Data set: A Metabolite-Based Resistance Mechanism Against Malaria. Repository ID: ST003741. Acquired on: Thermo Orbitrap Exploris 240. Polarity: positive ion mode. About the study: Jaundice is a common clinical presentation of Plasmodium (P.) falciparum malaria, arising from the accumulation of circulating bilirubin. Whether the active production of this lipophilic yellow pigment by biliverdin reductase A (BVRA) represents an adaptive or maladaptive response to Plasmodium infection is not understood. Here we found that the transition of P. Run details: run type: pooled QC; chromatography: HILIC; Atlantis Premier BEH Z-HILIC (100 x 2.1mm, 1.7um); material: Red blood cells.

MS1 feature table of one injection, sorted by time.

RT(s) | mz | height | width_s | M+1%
583 | 152.0365 | 2.4e5 | 13 | -
583 | 295.0250 | 2.3e5 | 14 | -
583 | 88.0741 | 2.1e5 | 10 | -
583 | 726.2920 | 1.9e5 | 9 | -
583 | 221.0949 | 1.8e5 | 11 | -
583 | 79.5900 | 1.5e5 | 5 | -
583 | 732.3292 | 1.5e5 | 8 | -
583 | 60.0275 | 1.4e5 | 10 | -
584 | 503.2002 | 5.6e5 | 12 | -
584 | 846.3415 | 5.2e5 | 9 | -
584 | 119.3019 | 3.4e5 | 4 | -
584 | 521.2410 | 2.8e5 | 13 | -
584 | 481.1953 | 2.7e5 | 8 | -
584 | 470.8108 | 2.5e5 | 5 | -
585 | 239.1204 | 6.2e5 | 11 | -
585 | 477.2221 | 4.8e5 | 11 | -
585 | 258.1094 | 4.1e5 | 7 | -
585 | 285.1386 | 3.0e5 | 17 | -
585 | 74.0599 | 1.9e5 | 33 | -
585 | 502.1846 | 1.4e5 | 6 | -
587 | 360.0042 | 1.6e5 | 3 | -
587 | 274.0918 | 9.1e4 | 10 | -
587 | 166.0860 | 8.3e4 | 88 | -
588 | 759.2663 | 2.3e5 | 4 | -
588 | 133.1333 | 1.4e5 | 5 | -
588 | 303.8833 | 1.3e5 | 13 | -
588 | 344.2273 | 8.1e4 | 283 | -
589 | 521.1676 | 4.2e5 | 5 | -
589 | 299.0433 | 3.7e5 | 5 | -
589 | 537.1418 | 2.5e5 | 6 | -
589 | 132.0765 | 1.3e5 | 5 | -
589 | 298.1539 | 1.2e5 | 6 | -
590 | 113.1071 | 5.3e5 | 16 | 7
590 | 88.0755 | 2.5e5 | 18 | -
590 | 406.1313 | 1.9e5 | 5 | -
590 | 280.1872 | 1.4e5 | 9 | -
590 | 368.2192 | 1.1e5 | 8 | -
590 | 422.1053 | 9.8e4 | 3 | -
590 | 210.1096 | 7.6e4 | 3 | -
590 | 616.1755 | 7.5e4 | 123 | -
592 | 130.1588 | 3.1e5 | 7 | 11
592 | 129.1020 | 2.4e5 | 19 | -
592 | 217.1043 | 9.4e4 | 60 | -
593 | 118.0860 | 5.3e5 | 13 | -
593 | 194.1172 | 4.2e5 | 7 | -
593 | 184.1805 | 2.7e5 | 9 | -
595 | 76.0391 | 3.0e5 | 13 | -
595 | 184.9852 | 2.9e5 | 11 | -
595 | 494.8109 | 2.7e5 | 7 | -
595 | 203.2227 | 5.0e5 | 19 | 12
595 | 194.1172 | 4.6e5 | 13 | -
595 | 256.1751 | 1.4e5 | 287 | -
595 | 162.1122 | 1.3e5 | 18 | -
595 | 312.1909 | 9.7e4 | 6 | -
595 | 97.0758 | 8.8e4 | 282 | -
596 | 154.1336 | 3.0e5 | 16 | 10
597 | 167.0125 | 1.5e5 | 19 | -
597 | 148.0732 | 1.4e5 | 4 | -
597 | 472.2394 | 8.6e4 | 8 | 27
599 | 346.0565 | 3.0e5 | 5 | -
599 | 252.1438 | 1.9e5 | 10 | -
599 | 530.0812 | 9.5e4 | 5 | -
599 | 313.9803 | 7.1e4 | 9 | -
600 | 514.1072 | 4.0e5 | 5 | 16
600 | 492.1254 | 3.9e5 | 5 | 20
600 | 245.9930 | 3.5e5 | 5 | -
600 | 385.1746 | 2.5e5 | 8 | 15
600 | 682.1580 | 2.0e5 | 5 | 19
600 | 638.1943 | 9.9e4 | 6 | -
601 | 101.0707 | 2.3e5 | 7 | -
601 | 152.0315 | 2.2e5 | 6 | -
601 | 148.0732 | 2.1e5 | 5 | -
601 | 147.0727 | 2.0e5 | 7 | -
601 | 293.0839 | 1.0e5 | 6 | -
601 | 349.0646 | 9.9e4 | 11 | -
601 | 198.1186 | 9.0e4 | 6 | -
601 | 372.0441 | 7.9e4 | 10 | -
602 | 247.1083 | 5.7e5 | 11 | -
602 | 225.1264 | 5.2e5 | 10 | 8
602 | 234.1209 | 4.4e5 | 10 | 13
602 | 207.0139 | 3.3e5 | 11 | -
602 | 315.1270 | 2.8e5 | 7 | 10
602 | 147.0722 | 2.7e5 | 7 | -
602 | 147.0792 | 2.6e5 | 6 | -
602 | 305.3027 | 2.0e5 | 346 | -
602 | 337.1090 | 1.9e5 | 7 | -
602 | 151.0475 | 1.8e5 | 7 | -
602 | 371.0466 | 1.7e5 | 9 | -
602 | 477.1609 | 1.7e5 | 7 | 16
602 | 495.1335 | 1.2e5 | 6 | 44
602 | 331.0919 | 1.2e5 | 7 | -
602 | 499.1428 | 1.1e5 | 6 | -
602 | 375.0649 | 1.1e5 | 6 | -
602 | 167.0215 | 1.0e5 | 6 | -
602 | 198.1180 | 1.0e5 | 13 | -
602 | 270.1920 | 7.4e4 | 10 | -
602 | 371.1953 | 7.0e4 | 4 | -
603 | 359.0908 | 2.1e5 | 11 | 18
603 | 527.1415 | 1.2e5 | 11 | -
603 | 505.1595 | 1.0e5 | 9 | -
